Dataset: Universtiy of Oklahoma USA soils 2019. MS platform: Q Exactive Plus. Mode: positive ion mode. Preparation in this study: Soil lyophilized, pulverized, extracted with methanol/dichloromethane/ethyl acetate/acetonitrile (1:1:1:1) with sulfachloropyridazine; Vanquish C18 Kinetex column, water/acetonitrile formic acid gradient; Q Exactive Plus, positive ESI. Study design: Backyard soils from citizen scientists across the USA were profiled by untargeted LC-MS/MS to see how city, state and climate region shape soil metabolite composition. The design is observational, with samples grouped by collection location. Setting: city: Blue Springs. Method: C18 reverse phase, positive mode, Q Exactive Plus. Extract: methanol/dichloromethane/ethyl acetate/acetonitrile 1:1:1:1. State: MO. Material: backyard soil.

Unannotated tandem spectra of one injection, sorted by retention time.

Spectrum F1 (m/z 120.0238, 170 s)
120.0238 <740>
102.0916 <1000>
102.0134 <67>
97.0079 <624>
92.0496 <72>
78.9976 <112>
60.9871 <82>

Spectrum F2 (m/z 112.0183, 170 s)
107.0125 <53>
98.0075 <647>
89.0023 <1000>
88.0045 <49>
86.0183 <355>
77.0133 <797>
70.9423 <142>
68.0080 <294>
61.0403 <74>
56.9655 <465>

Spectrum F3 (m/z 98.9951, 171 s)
90.9480 <46>
88.0044 <43>
87.0044 <501>
81.0704 <120>
81.0453 <42>
79.0547 <41>
77.9993 <40>
72.9377 <67>
71.0497 <176>
56.9655 <1000>

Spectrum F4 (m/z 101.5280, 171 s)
88.0235 <179>
79.0183 <555>
70.0131 <181>
61.0078 <16>
56.9655 <1000>

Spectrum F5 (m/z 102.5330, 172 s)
88.0236 <198>
79.0184 <397>
70.0131 <111>
56.9655 <1000>

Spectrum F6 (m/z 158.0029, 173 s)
158.0029 <25>
148.0185 <56>
130.0081 <66>
125.0026 <1000>
120.0238 <29>
106.9922 <573>
97.0079 <649>
84.9602 <19>
78.9975 <208>
56.9655 <49>

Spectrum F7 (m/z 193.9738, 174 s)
170.9575 <15>
135.0440 <1000>
107.0494 <173>
58.0658 <252>

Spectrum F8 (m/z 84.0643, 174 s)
72.0285 <40>
67.0547 <33>
60.9583 <34>
56.0502 <1000>

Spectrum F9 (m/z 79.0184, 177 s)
79.0217 <191>
79.0179 <67>
76.5155 <45>
67.5105 <178>
63.9983 <68>
61.3802 <27>
58.5051 <25>
56.9655 <1000>
54.6596 <30>

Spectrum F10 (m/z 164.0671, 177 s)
141.0506 <46>
141.0247 <576>
140.9817 <177>
139.9819 <86>
123.0404 <52>
118.0348 <247>
117.9662 <89>
100.0246 <1000>
82.0141 <174>
56.9655 <90>

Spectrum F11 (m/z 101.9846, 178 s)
97.0286 <14>
88.0235 <217>
79.0184 <509>
70.0131 <133>
61.0078 <13>
56.9655 <1000>

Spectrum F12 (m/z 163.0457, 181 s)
163.0456 <421>
140.0297 <1000>
139.9820 <960>
138.0343 <72>
122.0191 <69>
116.9663 <592>
98.9559 <105>
84.9601 <152>
80.9455 <310>
56.9655 <48>

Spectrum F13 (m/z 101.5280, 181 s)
88.0235 <173>
79.0183 <550>
70.0131 <179>
61.0078 <14>
56.9655 <1000>

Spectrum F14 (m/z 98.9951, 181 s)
87.0044 <400>
81.0700 <32>
81.0452 <130>
79.0549 <49>
72.0912 <32>
72.0453 <33>
71.0497 <77>
66.8944 <30>
63.0315 <29>
56.9655 <1000>

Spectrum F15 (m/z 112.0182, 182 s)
98.0075 <603>
89.0024 <1000>
88.0045 <49>
86.0186 <381>
84.0810 <56>
77.0133 <871>
70.9424 <71>
68.0081 <325>
61.0402 <164>
56.9655 <479>

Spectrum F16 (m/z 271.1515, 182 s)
271.1509 <1000>
260.9311 <104>
232.9377 <63>
223.7725 <30>
218.2087 <26>
206.9279 <35>
201.9501 <40>
189.1159 <26>
84.9600 <148>
60.9741 <25>

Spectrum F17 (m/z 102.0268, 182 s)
88.0235 <244>
79.0184 <517>
70.0131 <116>
56.9655 <1000>

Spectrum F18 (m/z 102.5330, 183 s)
88.0235 <217>
79.0184 <481>
70.0131 <107>
56.9655 <1000>

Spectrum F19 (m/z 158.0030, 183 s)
158.0029 <27>
148.0184 <72>
130.0080 <67>
125.0025 <1000>
120.0237 <40>
106.9921 <544>
97.0079 <676>
78.9975 <224>
60.9872 <22>
56.9655 <40>

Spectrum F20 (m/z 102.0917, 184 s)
97.0288 <11>
88.0235 <260>
79.0183 <498>
70.0131 <142>
61.0079 <13>
56.9655 <1000>

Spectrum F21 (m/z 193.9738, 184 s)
170.9574 <14>
135.0440 <1000>
107.0493 <172>
58.0658 <229>

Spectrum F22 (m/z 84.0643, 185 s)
72.0283 <29>
60.9583 <37>
56.0502 <1000>

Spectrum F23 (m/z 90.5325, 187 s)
88.0233 <36>
79.0185 <187>
72.0813 <45>
56.9655 <1000>

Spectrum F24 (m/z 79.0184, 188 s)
79.0218 <220>
76.5156 <59>
71.7660 <99>
67.5107 <74>
63.9985 <231>
56.9655 <1000>
54.9351 <38>

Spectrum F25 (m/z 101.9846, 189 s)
88.0235 <242>
79.0183 <519>
70.0131 <164>
56.9655 <1000>

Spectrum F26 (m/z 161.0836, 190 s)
161.0824 <66>
138.0342 <1000>
137.9869 <334>
114.9705 <180>
113.9636 <146>
97.9919 <112>
84.9601 <254>
72.0814 <65>
60.9583 <71>
56.9654 <347>

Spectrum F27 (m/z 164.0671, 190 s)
141.0248 <554>
140.9820 <162>
140.0293 <42>
123.0402 <117>
118.0351 <210>
117.9663 <104>
116.9661 <48>
100.0246 <1000>
82.0142 <156>
71.0591 <49>

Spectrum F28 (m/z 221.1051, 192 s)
198.0007 <416>
179.9898 <80>
174.9848 <1000>
156.9740 <122>
138.9631 <11>
90.9770 <329>
84.9601 <22>

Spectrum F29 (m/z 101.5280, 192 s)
88.0235 <174>
79.0183 <548>
70.0131 <177>
61.0078 <13>
56.9655 <1000>

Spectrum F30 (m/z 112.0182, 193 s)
98.0076 <460>
97.0098 <42>
89.0024 <1000>
86.0185 <317>
84.0813 <37>
77.0133 <964>
70.9424 <53>
68.0082 <260>
61.0404 <242>
56.9655 <505>

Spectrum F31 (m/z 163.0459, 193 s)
163.0458 <458>
140.0297 <1000>
139.9821 <964>
138.0341 <70>
122.0195 <59>
116.9664 <541>
98.9559 <120>
84.9601 <166>
80.9456 <318>
56.9655 <53>

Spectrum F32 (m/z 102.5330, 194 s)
88.0235 <242>
79.0184 <479>
70.0130 <94>
56.9655 <1000>

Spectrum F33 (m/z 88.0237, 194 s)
71.0498 <90>
71.0134 <332>
70.0657 <1000>
60.0451 <188>

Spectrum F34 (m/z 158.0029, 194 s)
158.0026 <23>
148.0183 <89>
130.0079 <79>
125.0025 <1000>
120.0238 <44>
106.9921 <578>
97.0079 <717>
78.9975 <233>
60.9872 <21>
56.9655 <43>

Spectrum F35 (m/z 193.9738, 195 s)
170.9572 <16>
152.9473 <15>
135.0440 <1000>
107.0493 <185>
72.0813 <26>
58.0658 <248>
56.9656 <36>

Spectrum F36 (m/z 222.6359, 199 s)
212.0957 <31>
211.1276 <19>
199.9964 <752>
194.9911 <141>
193.1228 <16>
181.9857 <81>
176.9804 <1000>
174.9849 <37>
158.9696 <62>
72.0813 <281>

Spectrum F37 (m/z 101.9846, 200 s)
97.0288 <14>
88.0235 <233>
79.0184 <522>
70.0132 <130>
61.0080 <12>
56.9655 <1000>

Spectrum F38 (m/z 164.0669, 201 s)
141.0247 <365>
140.9819 <128>
137.0865 <72>
128.0812 <242>
123.0404 <143>
118.0349 <231>
100.0246 <1000>
82.0140 <181>
72.0813 <189>
69.9020 <77>

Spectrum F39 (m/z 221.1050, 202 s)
198.0008 <426>
179.9902 <73>
174.9848 <1000>
156.9740 <130>
90.9771 <317>
84.9601 <10>
71.0606 <18>

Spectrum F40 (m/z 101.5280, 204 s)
88.0235 <173>
84.0529 <13>
79.0183 <549>
70.0131 <167>
61.0079 <13>
56.9655 <1000>
56.0583 <16>

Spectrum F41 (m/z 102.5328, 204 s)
88.0235 <191>
79.0184 <408>
70.0132 <105>
56.9655 <1000>

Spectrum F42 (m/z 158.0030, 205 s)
158.0029 <29>
148.0183 <87>
130.0079 <88>
125.0025 <1000>
120.0236 <36>
106.9922 <602>
97.0079 <672>
78.9975 <226>
60.9872 <22>
56.9655 <39>

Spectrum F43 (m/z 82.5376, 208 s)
80.0351 <20>
71.0296 <221>
67.0540 <14>
59.9961 <13>
56.9655 <98>
56.0501 <22>
55.0549 <1000>
53.0393 <28>

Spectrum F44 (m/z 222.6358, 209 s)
212.0950 <24>
211.1274 <23>
199.9964 <692>
194.9910 <136>
193.1225 <22>
181.9857 <69>
176.9804 <1000>
174.9848 <37>
158.9696 <66>
72.0813 <265>

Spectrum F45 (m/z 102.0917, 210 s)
97.0288 <14>
88.0235 <218>
79.0184 <505>
70.0131 <116>
56.9655 <1000>

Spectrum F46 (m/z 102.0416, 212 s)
97.0287 <15>
88.0235 <223>
79.0183 <498>
70.0131 <148>
56.9655 <1000>

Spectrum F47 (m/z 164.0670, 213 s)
141.0246 <509>
140.9826 <130>
140.0295 <43>
129.0390 <45>
123.0403 <148>
118.0349 <301>
117.9664 <95>
100.0245 <1000>
82.0142 <213>
56.9656 <83>

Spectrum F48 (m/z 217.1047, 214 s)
217.1043 <1000>
193.9473 <108>
188.9734 <27>
174.1151 <26>
170.9627 <32>
84.9602 <189>
83.0490 <22>
72.0815 <105>
56.9656 <30>

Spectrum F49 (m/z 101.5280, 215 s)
88.0235 <173>
79.0183 <544>
70.0131 <181>
61.0078 <13>
56.9655 <1000>

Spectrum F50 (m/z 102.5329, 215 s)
88.0235 <184>
79.0184 <423>
70.0131 <104>
56.9655 <1000>

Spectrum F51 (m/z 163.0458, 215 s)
163.0457 <481>
140.0297 <1000>
139.9820 <606>
138.0340 <89>
122.0190 <72>
116.9663 <360>
98.9559 <58>
84.9601 <96>
80.9456 <221>
56.9655 <42>

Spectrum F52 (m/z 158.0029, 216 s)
158.0027 <33>
148.0183 <100>
130.0078 <89>
125.0025 <1000>
120.0237 <44>
106.9921 <537>
97.0079 <636>
78.9975 <210>
60.9872 <21>
56.9655 <40>

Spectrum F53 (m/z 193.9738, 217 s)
170.9571 <14>
135.0440 <1000>
107.0494 <175>
58.0658 <256>
56.9655 <25>

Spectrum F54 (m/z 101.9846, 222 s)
97.0288 <15>
88.0235 <259>
79.0183 <560>
70.0131 <137>
56.9655 <1000>

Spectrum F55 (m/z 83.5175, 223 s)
70.9415 <413>
58.0353 <123>
56.0501 <1000>

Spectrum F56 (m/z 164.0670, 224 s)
141.0246 <403>
140.9812 <132>
140.0296 <82>
123.0403 <127>
118.0350 <211>
117.9660 <33>
100.0246 <1000>
82.0142 <157>
81.9454 <36>
56.9656 <42>

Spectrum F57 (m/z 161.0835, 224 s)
161.0829 <49>
138.0340 <1000>
137.9863 <302>
114.9709 <150>
113.9637 <77>
88.9529 <53>
84.9600 <203>
78.9502 <61>
60.9581 <68>
56.9655 <240>

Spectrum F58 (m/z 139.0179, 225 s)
126.2048 <25>
97.9918 <114>
70.5380 <121>
56.9655 <1000>
56.8051 <25>

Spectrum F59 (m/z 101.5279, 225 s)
97.9916 <10>
88.0235 <177>
79.0183 <553>
70.0131 <178>
61.0077 <15>
56.9654 <1000>

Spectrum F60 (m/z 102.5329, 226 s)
98.0443 <11>
88.0236 <239>
79.0183 <403>
70.0131 <101>
56.9655 <1000>
